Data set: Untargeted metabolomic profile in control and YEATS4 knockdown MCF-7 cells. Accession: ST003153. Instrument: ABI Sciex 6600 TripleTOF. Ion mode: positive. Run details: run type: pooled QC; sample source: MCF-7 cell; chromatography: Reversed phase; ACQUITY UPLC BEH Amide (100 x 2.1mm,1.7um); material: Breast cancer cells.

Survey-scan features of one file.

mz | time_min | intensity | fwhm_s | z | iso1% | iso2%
367.080 | 5.99 | 5.9e3 | 9 | - | - | -
81.047 | 5.99 | 3.9e3 | 7 | - | - | -
229.126 | 5.99 | 2.9e3 | 6 | - | - | -
368.105 | 5.99 | 2.1e3 | 4 | - | - | -
704.221 | 5.99 | 1.8e3 | 5 | - | - | -
213.131 | 5.99 | 1.7e3 | 7 | - | - | -
536.164 | 6.00 | 3.6e3 | 4 | - | - | -
369.076 | 6.00 | 3.0e3 | 19 | - | - | -
200.046 | 6.00 | 3.0e3 | 4 | - | - | -
138.107 | 6.00 | 3.0e3 | 5 | - | - | -
279.169 | 6.00 | 2.7e3 | 16 | - | - | -
422.122 | 6.00 | 2.0e3 | 4 | - | - | -
194.038 | 6.00 | 1.7e3 | 5 | - | - | -
698.204 | 6.00 | 1.6e3 | 4 | - | - | -
467.155 | 6.01 | 1.4e4 | 4 | 1 | 19 | -
483.130 | 6.01 | 8.2e3 | 3 | 1 | 20 | 11
230.087 | 6.01 | 3.1e3 | 3 | - | - | -
233.122 | 6.01 | 2.2e3 | 3 | - | - | -
252.152 | 6.01 | 2.0e3 | 5 | - | - | -
984.173 | 6.01 | 2.0e3 | 6 | - | - | -
700.122 | 6.01 | 2.0e3 | 3 | - | - | -
819.972 | 6.01 | 1.9e3 | 4 | 3 | 152 | -
820.475 | 6.01 | 1.8e3 | 4 | - | - | -
983.768 | 6.01 | 1.8e3 | 4 | 1 | 38 | -
984.366 | 6.01 | 1.7e3 | 4 | - | - | -
699.834 | 6.01 | 1.6e3 | 3 | - | - | -
699.979 | 6.01 | 1.6e3 | 3 | - | - | -
464.137 | 6.03 | 9.2e3 | 3 | - | - | -
816.479 | 6.03 | 8.1e3 | 4 | 2 | 58 | -
380.164 | 6.03 | 8.0e3 | 4 | - | - | -
457.162 | 6.03 | 6.4e3 | 2 | - | - | -
816.310 | 6.03 | 5.3e3 | 5 | 3 | 119 | -
816.810 | 6.03 | 4.8e3 | 5 | - | - | -
979.770 | 6.03 | 3.9e3 | 4 | - | - | -
979.571 | 6.03 | 3.6e3 | 3 | - | - | -
100.078 | 6.03 | 3.6e3 | 3 | - | - | -
979.975 | 6.03 | 2.9e3 | 4 | - | - | -
983.967 | 6.03 | 2.8e3 | 3 | - | - | -
820.139 | 6.03 | 2.6e3 | 4 | 2 | 50 | -
817.141 | 6.03 | 2.2e3 | 5 | - | - | -
816.143 | 6.03 | 2.0e3 | 4 | - | - | -
980.175 | 6.03 | 1.9e3 | 4 | - | - | -
984.565 | 6.03 | 1.6e3 | 3 | - | - | -
473.135 | 6.03 | 1.6e3 | 7 | - | - | -
873.333 | 6.04 | 2.9e3 | 2 | - | - | -
714.277 | 6.04 | 2.9e3 | 6 | - | - | -
756.346 | 6.04 | 1.6e3 | 5 | - | - | -
962.388 | 6.05 | 1.6e4 | 4 | 1 | 33 | -
940.395 | 6.05 | 1.2e4 | 4 | - | - | -
619.209 | 6.05 | 6.3e3 | 6 | 1 | 26 | -
721.248 | 6.05 | 4.4e3 | 5 | - | - | -
978.360 | 6.05 | 3.2e3 | 3 | 1 | 85 | -
593.211 | 6.05 | 3.1e3 | 4 | - | - | -
749.805 | 6.05 | 3.0e3 | 3 | - | - | -
159.654 | 6.05 | 2.4e3 | 3 | - | - | -
851.339 | 6.05 | 2.4e3 | 6 | - | - | -
677.753 | 6.05 | 2.0e3 | 4 | - | - | -
876.334 | 6.05 | 2.0e3 | 3 | - | - | -
492.690 | 6.05 | 1.6e3 | 5 | - | - | -
559.198 | 6.05 | 1.6e3 | 4 | - | - | -
950.390 | 6.05 | 1.6e3 | 3 | - | - | -
523.218 | 6.06 | 1.6e4 | 5 | 1 | 31 | 13
1029.462 | 6.06 | 1.6e4 | 3 | - | - | -
417.253 | 6.06 | 1.3e4 | 3 | - | - | -
922.888 | 6.06 | 1.2e4 | 2 | - | - | -
361.224 | 6.06 | 1.1e4 | 5 | - | - | -
1067.419 | 6.06 | 1.1e4 | 3 | 1 | 60 | -
794.830 | 6.06 | 1.1e4 | 3 | - | - | -
802.318 | 6.06 | 9.4e3 | 3 | - | - | -
125.003 | 6.06 | 7.9e3 | 4 | - | - | -
956.373 | 6.06 | 7.1e3 | 4 | 1 | 61 | -
746.790 | 6.06 | 6.9e3 | 4 | 1 | 23 | -
1180.008 | 6.06 | 5.1e3 | 2 | - | - | -
513.649 | 6.06 | 4.5e3 | 3 | - | - | -
1059.434 | 6.06 | 4.5e3 | 2 | - | - | -
285.119 | 6.06 | 4.5e3 | 6 | - | - | -
289.059 | 6.06 | 4.1e3 | 20 | - | - | -
878.352 | 6.06 | 3.5e3 | 3 | - | - | -
942.398 | 6.06 | 3.5e3 | 4 | 1 | 58 | -
855.346 | 6.06 | 3.2e3 | 4 | - | - | -
469.116 | 6.06 | 2.0e3 | 4 | - | - | -
1155.429 | 6.06 | 2.0e3 | 4 | - | - | -
1127.437 | 6.06 | 1.6e3 | 2 | - | - | -
402.145 | 6.06 | 1.6e3 | 5 | - | - | -
378.075 | 6.06 | 1.6e3 | 4 | - | - | -
221.576 | 6.06 | 1.6e3 | 4 | - | - | -
783.834 | 6.07 | 1.3e4 | 2 | - | - | -
791.326 | 6.07 | 1.1e4 | 3 | - | - | -
240.107 | 6.07 | 7.5e3 | 4 | - | - | -
673.764 | 6.07 | 7.1e3 | 3 | 2 | 55 | -
919.884 | 6.07 | 6.9e3 | 2 | - | - | -
783.332 | 6.07 | 6.9e3 | 2 | - | - | -
442.141 | 6.07 | 5.5e3 | 5 | - | - | -
526.721 | 6.07 | 4.3e3 | 3 | - | - | -
397.664 | 6.07 | 4.1e3 | 4 | - | - | -
199.045 | 6.07 | 3.9e3 | 3 | - | - | -
340.113 | 6.07 | 3.9e3 | 4 | - | - | -
898.312 | 6.07 | 3.4e3 | 5 | - | - | -
667.272 | 6.07 | 3.2e3 | 4 | - | - | -
875.349 | 6.07 | 3.1e3 | 3 | 2 | 106 | -
